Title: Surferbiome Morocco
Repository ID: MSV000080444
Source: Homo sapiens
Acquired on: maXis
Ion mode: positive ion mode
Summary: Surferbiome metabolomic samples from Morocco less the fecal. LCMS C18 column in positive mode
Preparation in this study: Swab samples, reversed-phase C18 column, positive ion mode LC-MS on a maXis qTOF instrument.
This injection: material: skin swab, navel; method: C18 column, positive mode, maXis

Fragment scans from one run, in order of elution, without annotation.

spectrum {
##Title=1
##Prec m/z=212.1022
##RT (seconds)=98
m/z, int
149.062, 100
105.037, 30
150.067, 12
189.098, 10
171.102, 9
106.043, 8
166.069, 8
85.104, 8
212.102, 8
103.851, 8
105.072, 7
177.166, 7
200.043, 7
114.869, 7
123.145, 7
195.103, 7
93.962, 7
137.064, 6
202.075, 6
136.121, 6
194.161, 6
125.987, 6
}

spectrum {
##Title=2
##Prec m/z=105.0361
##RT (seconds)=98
m/z, int
105.038, 100
88.470, 44
91.375, 19
}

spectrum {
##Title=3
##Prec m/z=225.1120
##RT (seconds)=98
m/z, int
225.111, 100
167.111, 53
119.089, 47
112.034, 45
167.077, 44
149.134, 40
209.160, 40
165.125, 39
206.999, 38
97.066, 35
107.111, 35
99.046, 34
149.102, 32
156.147, 32
143.112, 32
151.050, 31
207.105, 31
183.107, 30
192.160, 30
165.100, 30
163.111, 29
207.053, 29
}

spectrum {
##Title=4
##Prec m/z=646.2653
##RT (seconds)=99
m/z, int
149.062, 100
315.123, 68
337.107, 41
150.067, 35
316.127, 28
317.133, 15
200.248, 13
230.016, 12
498.569, 12
332.152, 11
173.141, 10
151.060, 10
335.047, 10
332.192, 9
491.577, 9
301.135, 9
297.125, 8
213.917, 8
283.037, 8
275.833, 8
304.983, 8
86.001, 8
}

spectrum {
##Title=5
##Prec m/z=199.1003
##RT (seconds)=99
m/z, int
199.099, 100
127.042, 50
103.077, 49
181.055, 49
154.085, 47
154.945, 47
179.088, 47
180.975, 46
139.042, 45
141.046, 45
171.032, 45
181.093, 45
158.001, 44
140.054, 43
100.929, 41
165.089, 39
153.099, 37
89.066, 36
123.046, 36
163.154, 36
139.080, 35
105.070, 33
}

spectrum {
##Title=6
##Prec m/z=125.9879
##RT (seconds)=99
m/z, int
103.000, 100
125.987, 99
108.043, 88
84.961, 76
107.969, 75
121.922, 71
99.046, 66
108.089, 62
}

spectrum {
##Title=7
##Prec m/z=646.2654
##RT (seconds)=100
m/z, int
149.062, 100
315.125, 63
337.109, 30
332.152, 26
150.066, 17
316.126, 12
338.102, 12
268.197, 11
295.128, 11
255.055, 11
233.089, 11
497.207, 10
416.116, 10
435.097, 10
109.068, 10
265.188, 10
333.169, 10
457.185, 10
120.013, 9
335.189, 9
331.107, 9
97.924, 9
}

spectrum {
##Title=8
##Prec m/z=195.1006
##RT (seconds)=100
m/z, int
99.044, 100
166.100, 96
96.939, 90
176.112, 90
131.091, 84
191.024, 84
89.066, 82
136.076, 75
151.042, 72
177.089, 71
135.042, 69
182.119, 68
111.121, 65
179.060, 60
177.116, 56
135.118, 53
110.009, 25
}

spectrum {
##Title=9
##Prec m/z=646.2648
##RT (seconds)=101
m/z, int
149.063, 100
315.128, 62
337.106, 49
332.151, 22
150.065, 20
316.131, 17
295.238, 8
321.869, 8
337.179, 7
328.159, 7
247.020, 7
149.099, 6
437.144, 6
465.094, 6
505.079, 6
275.047, 6
487.170, 6
221.747, 6
334.155, 6
555.214, 6
243.062, 6
332.102, 6
}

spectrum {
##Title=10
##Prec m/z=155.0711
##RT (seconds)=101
m/z, int
155.075, 100
97.070, 59
109.099, 59
127.080, 58
128.149, 57
115.040, 56
140.035, 56
137.094, 53
109.067, 52
124.994, 52
119.002, 50
101.058, 49
105.037, 48
137.029, 48
111.049, 44
132.973, 44
122.025, 33
100.992, 28
99.090, 18
120.960, 6
}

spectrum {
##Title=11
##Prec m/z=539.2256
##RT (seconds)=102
m/z, int
337.105, 100
338.110, 28
225.109, 19
337.179, 11
355.061, 10
170.058, 10
377.114, 10
149.064, 9
183.105, 9
127.040, 9
226.121, 8
380.135, 8
201.090, 8
271.053, 8
197.079, 8
388.180, 8
304.199, 8
255.118, 8
357.166, 7
310.807, 7
340.156, 7
327.140, 7
}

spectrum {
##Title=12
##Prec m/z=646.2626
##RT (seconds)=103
m/z, int
149.062, 100
315.126, 50
337.106, 26
332.153, 25
150.065, 20
316.134, 14
285.073, 10
106.040, 10
324.922, 10
403.098, 9
265.149, 9
518.190, 9
237.032, 9
441.084, 9
435.072, 9
443.132, 8
401.021, 8
413.149, 8
216.094, 8
105.037, 8
314.156, 8
317.119, 8
}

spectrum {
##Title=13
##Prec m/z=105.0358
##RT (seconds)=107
m/z, int
105.036, 100
90.195, 18
75.084, 5
}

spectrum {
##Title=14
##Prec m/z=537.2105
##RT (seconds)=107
m/z, int
337.106, 100
338.107, 36
225.114, 22
365.144, 13
233.077, 10
347.143, 8
223.100, 8
225.158, 8
239.091, 7
255.042, 7
279.799, 7
264.099, 7
167.081, 7
333.100, 6
340.406, 6
207.108, 6
267.017, 6
281.114, 6
336.070, 6
297.068, 6
303.994, 6
339.104, 6
}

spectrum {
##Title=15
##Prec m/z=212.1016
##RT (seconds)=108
m/z, int
149.063, 100
105.035, 41
150.065, 12
106.041, 11
195.102, 8
140.048, 8
167.070, 6
144.001, 5
202.078, 5
97.019, 5
169.089, 5
151.045, 5
157.033, 4
163.043, 4
78.097, 4
82.908, 4
123.121, 4
189.037, 4
109.067, 4
195.153, 4
111.045, 4
184.074, 4
}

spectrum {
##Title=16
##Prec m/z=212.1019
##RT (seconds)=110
m/z, int
149.062, 100
105.037, 26
106.039, 14
150.064, 11
125.097, 7
197.080, 7
162.072, 6
148.896, 6
95.089, 6
111.083, 5
151.099, 5
135.148, 5
203.057, 5
151.069, 5
155.108, 5
166.056, 5
172.958, 5
163.041, 5
195.064, 5
106.075, 5
113.915, 5
140.054, 5
}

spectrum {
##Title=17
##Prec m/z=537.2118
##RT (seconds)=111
m/z, int
337.109, 100
338.109, 22
225.115, 12
287.047, 6
149.058, 5
325.170, 5
225.077, 5
489.727, 5
227.089, 5
181.050, 5
366.138, 5
223.097, 5
262.045, 5
533.450, 5
194.061, 4
283.144, 4
255.125, 4
356.096, 4
475.237, 4
298.842, 4
371.109, 4
188.131, 4
}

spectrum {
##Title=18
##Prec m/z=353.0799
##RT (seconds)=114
m/z, int
353.081, 100
278.099, 32
333.172, 32
248.128, 29
337.179, 28
216.980, 27
244.068, 26
308.199, 26
238.998, 24
105.039, 24
183.105, 24
281.157, 23
184.107, 23
286.088, 23
336.172, 23
351.210, 23
290.130, 21
179.047, 21
208.044, 20
216.109, 20
238.102, 20
285.100, 19
}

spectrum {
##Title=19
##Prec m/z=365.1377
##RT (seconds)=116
m/z, int
365.137, 100
167.072, 19
115.116, 16
185.086, 15
321.123, 13
131.168, 12
363.156, 11
123.118, 10
207.058, 10
252.060, 10
160.990, 9
165.092, 9
320.167, 9
107.085, 9
172.104, 9
265.120, 9
248.084, 8
153.052, 8
195.106, 8
123.043, 8
183.110, 8
347.147, 8
}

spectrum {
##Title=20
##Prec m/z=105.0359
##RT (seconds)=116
m/z, int
105.034, 100
88.022, 28
}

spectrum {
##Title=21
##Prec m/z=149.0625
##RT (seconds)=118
m/z, int
149.063, 100
105.036, 20
102.952, 4
132.005, 4
130.008, 3
113.062, 3
113.963, 3
105.969, 3
105.056, 3
133.086, 2
112.903, 2
80.992, 2
93.062, 1
}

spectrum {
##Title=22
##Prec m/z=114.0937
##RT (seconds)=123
m/z, int
114.094, 100
112.007, 7
}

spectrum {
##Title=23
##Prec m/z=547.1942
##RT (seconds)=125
m/z, int
337.107, 100
338.111, 15
233.081, 14
163.078, 7
153.107, 5
347.025, 5
207.248, 5
428.112, 5
170.131, 4
366.155, 4
185.090, 4
435.135, 4
287.114, 4
183.037, 4
267.124, 4
85.072, 4
167.072, 4
211.109, 4
272.072, 4
339.114, 4
365.140, 4
187.094, 4
}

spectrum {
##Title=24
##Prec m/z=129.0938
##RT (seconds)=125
m/z, int
83.087, 100
129.095, 73
111.082, 65
81.071, 64
88.954, 55
113.053, 51
125.094, 49
112.081, 48
87.079, 46
}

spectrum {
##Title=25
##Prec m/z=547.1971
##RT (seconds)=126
m/z, int
337.108, 100
338.111, 17
163.079, 12
365.137, 9
233.080, 8
364.218, 5
186.173, 5
261.138, 4
298.039, 4
161.013, 4
234.088, 4
242.775, 4
498.117, 4
110.078, 4
457.666, 4
215.134, 4
267.723, 4
186.086, 4
187.094, 4
339.168, 4
137.064, 4
169.085, 4
}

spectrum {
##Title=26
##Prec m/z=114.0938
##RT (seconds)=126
m/z, int
114.093, 100
85.106, 11
96.006, 7
95.091, 5
95.860, 5
}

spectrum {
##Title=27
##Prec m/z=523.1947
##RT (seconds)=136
m/z, int
337.108, 100
338.111, 27
195.102, 11
347.150, 6
512.600, 6
353.087, 6
521.209, 6
251.129, 6
211.077, 5
115.042, 5
352.109, 5
132.090, 5
241.142, 5
416.119, 5
145.049, 5
176.120, 5
287.041, 5
169.088, 4
137.066, 4
199.099, 4
498.479, 4
214.188, 4
}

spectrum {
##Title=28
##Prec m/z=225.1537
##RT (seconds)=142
m/z, int
207.150, 100
181.054, 86
167.069, 58
155.072, 49
207.069, 48
209.078, 46
131.005, 44
181.092, 43
181.125, 43
163.115, 39
96.070, 38
158.076, 38
161.950, 35
141.095, 34
113.061, 34
144.115, 34
157.991, 34
123.097, 32
215.082, 32
121.105, 31
147.092, 31
121.067, 31
}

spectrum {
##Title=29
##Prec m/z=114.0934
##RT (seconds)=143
m/z, int
114.094, 100
97.064, 2
}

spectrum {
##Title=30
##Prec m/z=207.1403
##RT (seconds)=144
m/z, int
207.143, 100
149.100, 86
171.102, 78
107.086, 76
106.042, 62
161.064, 55
183.072, 55
105.072, 53
105.037, 52
163.126, 50
113.063, 50
91.073, 47
95.087, 47
97.105, 47
123.083, 47
189.130, 47
167.049, 46
197.017, 44
123.138, 44
165.130, 42
181.130, 42
159.109, 41
}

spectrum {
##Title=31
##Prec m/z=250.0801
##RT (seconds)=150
m/z, int
250.082, 100
143.108, 62
193.062, 62
107.050, 49
185.038, 41
182.994, 40
219.020, 40
227.113, 37
145.963, 36
207.082, 35
128.026, 35
213.110, 34
231.124, 31
145.107, 30
191.079, 30
122.034, 29
207.145, 29
233.107, 29
215.130, 28
219.138, 28
125.003, 27
221.031, 27
}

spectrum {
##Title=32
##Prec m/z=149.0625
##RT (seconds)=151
m/z, int
149.063, 100
105.037, 24
107.051, 10
127.837, 3
93.091, 3
106.037, 3
115.858, 3
91.056, 3
130.151, 3
132.060, 2
114.982, 2
144.044, 2
93.074, 2
121.069, 2
122.071, 2
147.056, 2
113.059, 2
97.995, 1
109.066, 1
}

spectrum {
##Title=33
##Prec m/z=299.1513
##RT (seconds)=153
m/z, int
204.071, 100
281.145, 69
245.118, 68
105.072, 64
203.111, 56
297.167, 53
219.148, 50
299.150, 50
263.129, 48
173.094, 47
203.074, 47
95.048, 41
212.072, 41
172.135, 40
191.110, 40
85.065, 40
222.126, 40
209.095, 38
247.061, 38
193.140, 37
263.098, 37
149.063, 37
}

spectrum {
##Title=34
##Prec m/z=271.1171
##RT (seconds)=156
m/z, int
271.118, 100
251.130, 23
193.107, 20
235.133, 18
135.086, 17
177.094, 16
159.099, 15
264.092, 15
169.093, 14
112.133, 14
127.076, 14
191.106, 13
219.103, 13
149.059, 13
120.083, 13
159.002, 13
230.016, 13
91.056, 13
195.042, 13
208.199, 13
221.070, 12
267.957, 12
}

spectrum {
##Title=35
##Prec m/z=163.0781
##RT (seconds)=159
m/z, int
163.079, 100
126.102, 65
105.036, 53
106.039, 28
149.056, 25
129.058, 21
110.976, 20
105.074, 19
150.070, 19
122.060, 19
142.066, 18
144.110, 17
102.064, 16
139.984, 16
134.087, 15
109.069, 13
114.101, 11
98.107, 4
}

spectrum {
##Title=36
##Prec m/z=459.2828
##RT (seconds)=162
m/z, int
459.278, 100
133.087, 71
221.135, 65
415.259, 57
177.112, 55
151.081, 51
457.251, 48
416.259, 48
240.093, 42
307.198, 42
149.085, 41
144.141, 41
413.161, 40
182.116, 40
267.121, 39
275.124, 38
181.124, 37
326.153, 37
179.012, 37
197.116, 37
249.112, 37
89.062, 36
}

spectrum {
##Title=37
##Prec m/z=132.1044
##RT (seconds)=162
m/z, int
132.105, 100
86.099, 19
87.102, 14
127.004, 9
95.085, 9
103.097, 9
91.906, 6
}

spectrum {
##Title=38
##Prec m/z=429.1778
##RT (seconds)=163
m/z, int
233.118, 100
251.129, 81
427.190, 43
133.052, 42
219.109, 40
207.106, 33
169.067, 32
179.057, 25
206.136, 25
415.245, 24
259.077, 24
265.107, 23
115.045, 23
183.114, 23
256.104, 22
327.098, 22
145.069, 22
320.103, 22
252.131, 21
175.080, 21
344.674, 20
96.086, 20
}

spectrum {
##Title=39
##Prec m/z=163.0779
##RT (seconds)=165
m/z, int
163.079, 100
105.036, 80
131.052, 27
127.107, 21
95.089, 19
140.038, 18
123.046, 18
144.048, 17
145.057, 16
85.032, 14
99.050, 14
112.095, 14
131.880, 13
138.995, 12
103.055, 10
112.994, 9
105.870, 2
}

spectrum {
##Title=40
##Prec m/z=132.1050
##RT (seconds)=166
m/z, int
132.105, 100
86.100, 55
105.040, 13
91.961, 5
87.099, 4
}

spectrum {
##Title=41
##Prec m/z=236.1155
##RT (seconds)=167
m/z, int
159.068, 100
218.157, 77
219.103, 74
217.103, 38
189.090, 32
223.110, 27
145.050, 25
193.059, 24
135.086, 24
216.123, 22
177.095, 21
217.074, 21
183.078, 20
191.156, 20
145.105, 20
199.049, 19
164.034, 19
156.005, 18
173.104, 18
202.118, 18
219.068, 18
89.946, 18
}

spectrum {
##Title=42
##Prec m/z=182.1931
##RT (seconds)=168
m/z, int
182.194, 100
142.028, 21
125.060, 19
123.082, 19
168.014, 16
113.925, 15
149.043, 13
95.100, 12
97.064, 12
98.991, 12
121.117, 12
170.022, 12
100.116, 11
179.065, 11
168.063, 11
170.058, 11
159.972, 11
165.056, 11
158.070, 10
165.138, 10
112.974, 10
155.110, 10
}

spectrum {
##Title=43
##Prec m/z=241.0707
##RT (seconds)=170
m/z, int
241.070, 100
181.051, 26
207.145, 21
225.110, 18
107.087, 16
159.070, 16
143.108, 15
96.093, 13
205.126, 13
200.065, 12
174.063, 11
225.159, 11
231.123, 11
99.074, 10
123.085, 10
153.089, 10
203.062, 10
95.086, 10
99.044, 10
161.088, 10
121.106, 10
149.094, 10
}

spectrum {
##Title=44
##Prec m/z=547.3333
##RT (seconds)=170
m/z, int
337.106, 100
547.330, 55
133.087, 45
221.139, 21
545.201, 19
177.117, 17
175.099, 15
89.061, 13
338.112, 13
219.127, 12
307.157, 10
364.177, 10
131.075, 10
347.165, 10
233.079, 10
179.127, 9
407.078, 9
295.101, 9
133.115, 9
426.819, 9
100.046, 9
134.090, 9
}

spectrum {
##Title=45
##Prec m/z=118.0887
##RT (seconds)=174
m/z, int
118.089, 100
101.202, 13
}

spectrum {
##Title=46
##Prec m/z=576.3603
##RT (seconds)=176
m/z, int
365.139, 100
576.362, 98
227.163, 61
267.160, 55
337.111, 55
265.143, 44
233.078, 43
523.313, 40
149.068, 34
573.235, 34
181.052, 33
366.142, 32
131.073, 32
309.172, 31
209.154, 30
211.063, 27
329.182, 25
263.063, 24
353.113, 24
374.252, 24
275.130, 23
84.937, 23
}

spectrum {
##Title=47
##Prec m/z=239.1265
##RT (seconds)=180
m/z, int
163.079, 100
105.032, 97
123.081, 83
239.130, 76
99.082, 74
149.134, 72
188.022, 67
220.107, 66
229.088, 61
211.074, 59
157.105, 54
175.087, 54
183.097, 54
84.021, 52
221.134, 52
199.069, 51
203.111, 51
89.064, 49
176.088, 49
109.064, 48
111.016, 48
117.074, 47
}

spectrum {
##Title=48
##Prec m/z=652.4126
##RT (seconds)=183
m/z, int
337.108, 100
338.111, 29
652.407, 26
635.382, 17
393.189, 9
131.073, 7
134.091, 7
309.168, 7
181.051, 7
89.064, 6
205.088, 6
339.107, 6
321.130, 6
336.260, 5
313.128, 5
367.169, 5
150.094, 5
177.115, 5
353.159, 5
339.143, 5
461.190, 5
401.170, 5
}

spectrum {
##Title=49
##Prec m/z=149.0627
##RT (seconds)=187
m/z, int
149.062, 100
105.036, 15
126.047, 4
89.993, 4
106.042, 4
108.091, 3
120.039, 3
95.061, 3
117.046, 3
122.023, 2
124.936, 2
79.061, 2
107.039, 2
}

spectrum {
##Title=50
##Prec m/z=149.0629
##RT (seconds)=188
m/z, int
149.063, 100
105.035, 23
144.125, 5
147.060, 4
130.006, 4
132.005, 3
109.102, 3
131.053, 3
104.980, 3
118.879, 1
99.891, 1
}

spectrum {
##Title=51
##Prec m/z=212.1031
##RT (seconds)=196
m/z, int
149.063, 100
105.036, 29
150.066, 12
106.040, 2
151.070, 1
}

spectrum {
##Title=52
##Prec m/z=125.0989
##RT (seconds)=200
m/z, int
125.098, 100
97.103, 46
107.089, 41
102.974, 35
85.120, 33
103.851, 31
97.066, 29
112.041, 28
81.074, 22
}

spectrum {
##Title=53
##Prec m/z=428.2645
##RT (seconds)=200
m/z, int
133.088, 100
89.063, 71
221.144, 58
80.057, 54
195.123, 53
102.067, 51
199.132, 47
111.079, 45
428.263, 39
183.102, 36
164.106, 32
206.125, 32
159.106, 31
359.232, 31
201.119, 30
291.137, 29
222.146, 29
243.142, 29
179.113, 28
124.084, 27
208.138, 27
369.167, 27
}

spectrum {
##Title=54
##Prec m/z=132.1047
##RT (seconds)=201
m/z, int
132.105, 100
86.099, 76
109.019, 18
92.058, 14
105.077, 14
121.970, 13
113.966, 12
103.057, 12
111.027, 11
104.013, 7
87.109, 3
}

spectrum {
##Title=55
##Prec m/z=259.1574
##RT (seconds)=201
m/z, int
259.157, 100
218.159, 31
225.171, 30
217.089, 29
203.128, 28
192.075, 27
202.140, 27
246.147, 27
137.101, 26
161.998, 26
197.024, 26
223.019, 26
129.067, 25
143.108, 25
225.122, 25
231.118, 25
101.066, 25
243.159, 25
121.100, 24
186.056, 24
207.145, 24
223.138, 24
}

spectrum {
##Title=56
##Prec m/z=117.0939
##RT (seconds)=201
m/z, int
117.094, 100
89.060, 35
97.995, 16
82.076, 14
75.046, 14
87.049, 13
81.072, 12
}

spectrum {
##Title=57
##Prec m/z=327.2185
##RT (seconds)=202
m/z, int
125.099, 100
291.157, 84
153.093, 79
233.156, 78
107.086, 62
309.214, 61
110.071, 59
291.193, 57
282.124, 54
157.100, 53
327.218, 50
149.101, 47
214.110, 46
167.108, 45
109.068, 45
245.115, 44
249.275, 44
277.183, 44
118.089, 43
309.118, 43
155.041, 42
193.125, 42
}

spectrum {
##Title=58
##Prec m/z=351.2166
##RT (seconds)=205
m/z, int
351.216, 100
332.221, 20
333.296, 11
349.158, 9
251.129, 9
314.212, 9
349.202, 8
277.142, 7
333.205, 7
120.087, 7
188.139, 6
187.110, 6
126.103, 6
215.105, 6
149.024, 6
165.087, 6
327.151, 6
222.825, 6
275.163, 6
201.051, 5
211.146, 5
335.193, 5
}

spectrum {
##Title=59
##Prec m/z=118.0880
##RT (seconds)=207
m/z, int
118.088, 100
100.991, 20
76.043, 18
90.065, 14
116.031, 9
87.047, 7
}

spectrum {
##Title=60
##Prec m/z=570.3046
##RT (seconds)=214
m/z, int
184.076, 100
570.304, 70
118.089, 13
325.191, 11
89.058, 11
567.313, 10
201.124, 10
567.266, 10
367.179, 10
568.285, 10
365.146, 9
277.208, 9
357.109, 9
383.193, 9
452.250, 9
337.106, 8
133.088, 8
187.115, 8
156.110, 8
251.149, 8
259.107, 8
568.317, 8
}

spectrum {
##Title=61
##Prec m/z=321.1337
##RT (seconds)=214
m/z, int
321.134, 100
189.092, 8
180.027, 6
240.143, 6
133.111, 6
118.121, 5
287.158, 5
99.070, 5
235.130, 5
249.153, 5
284.195, 5
303.209, 5
268.139, 5
285.180, 5
127.114, 5
147.113, 5
232.149, 5
197.063, 5
134.106, 5
198.987, 5
99.119, 5
151.113, 5
}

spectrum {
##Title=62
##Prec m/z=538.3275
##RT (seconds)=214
m/z, int
133.089, 100
177.113, 77
337.104, 69
199.131, 56
89.063, 52
365.141, 48
338.109, 47
168.107, 38
505.280, 37
536.820, 37
165.092, 35
333.157, 35
144.079, 35
265.170, 35
329.222, 35
102.073, 33
271.111, 33
403.117, 33
309.120, 32
344.121, 31
326.199, 31
327.205, 31
}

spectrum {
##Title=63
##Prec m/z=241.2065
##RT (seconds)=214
m/z, int
241.207, 100
141.091, 19
123.085, 18
220.066, 18
164.085, 18
145.100, 17
105.031, 17
211.100, 17
223.099, 17
178.122, 16
140.080, 16
231.135, 16
151.121, 16
222.149, 16
147.113, 15
225.117, 15
195.134, 15
118.152, 15
207.098, 15
99.010, 14
195.181, 14
205.036, 14
}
